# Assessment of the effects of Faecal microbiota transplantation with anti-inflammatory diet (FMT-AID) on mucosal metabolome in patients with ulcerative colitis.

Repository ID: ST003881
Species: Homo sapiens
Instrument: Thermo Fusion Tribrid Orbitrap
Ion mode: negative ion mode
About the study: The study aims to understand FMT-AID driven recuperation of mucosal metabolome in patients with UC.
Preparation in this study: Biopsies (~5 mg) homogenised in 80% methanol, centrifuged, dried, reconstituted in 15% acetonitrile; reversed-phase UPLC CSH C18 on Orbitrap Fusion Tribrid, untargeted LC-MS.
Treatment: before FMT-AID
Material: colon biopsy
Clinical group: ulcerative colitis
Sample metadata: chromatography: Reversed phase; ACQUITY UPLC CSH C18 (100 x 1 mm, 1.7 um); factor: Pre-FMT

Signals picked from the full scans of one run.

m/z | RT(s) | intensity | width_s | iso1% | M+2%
448.0774 | 162 | 1.4e4 | 66 | - | -
256.8467 | 162 | 1.3e4 | 85 | - | -
157.0869 | 162 | 1.1e4 | 75 | - | -
198.0350 | 162 | 1.1e4 | 19 | - | -
223.9022 | 162 | 1.1e4 | 14 | - | -
241.8921 | 163 | 7.4e4 | 95 | - | -
351.1131 | 163 | 5.1e4 | 74 | - | -
264.1372 | 163 | 3.9e4 | 21 | - | -
233.9469 | 163 | 3.5e4 | 94 | - | -
102.9334 | 163 | 1.7e4 | 59 | - | -
218.9823 | 163 | 1.3e4 | 104 | - | -
188.9491 | 163 | 1.2e4 | 40 | - | -
164.0352 | 163 | 1.1e4 | 9 | - | -
159.0105 | 165 | 3.6e4 | 96 | - | -
178.8718 | 165 | 1.1e4 | 23 | - | -
213.8893 | 165 | 1.1e4 | 19 | - | -
117.9356 | 165 | 1.0e4 | 14 | - | -
114.0196 | 167 | 2.9e4 | 326 | - | -
309.8567 | 167 | 2.7e4 | 90 | - | -
235.9443 | 167 | 1.4e4 | 7 | - | -
208.9737 | 167 | 1.4e4 | 64 | - | -
84.0089 | 167 | 1.3e4 | 87 | - | -
154.0508 | 167 | 1.3e4 | 85 | - | -
191.9362 | 167 | 1.2e4 | 19 | - | -
662.1030 | 167 | 1.1e4 | 10 | - | -
197.0316 | 169 | 2.1e5 | 28 | - | -
418.0973 | 169 | 3.0e4 | 76 | - | -
226.9276 | 169 | 1.5e4 | 97 | - | -
133.0505 | 169 | 1.3e4 | 10 | - | -
207.0635 | 169 | 1.0e4 | 9 | - | -
275.0176 | 170 | 6.1e4 | 150 | - | -
161.9256 | 172 | 1.3e4 | 29 | - | -
229.9020 | 174 | 1.8e4 | 9 | - | -
232.9980 | 174 | 1.7e4 | 9 | - | -
297.9452 | 174 | 1.4e4 | 10 | - | -
241.0329 | 174 | 1.3e4 | 7 | - | -
171.0274 | 175 | 1.2e5 | 12 | - | -
185.9625 | 175 | 1.0e5 | 12 | - | -
247.9626 | 175 | 5.4e4 | 10 | - | -
160.9985 | 175 | 2.5e4 | 12 | - | -
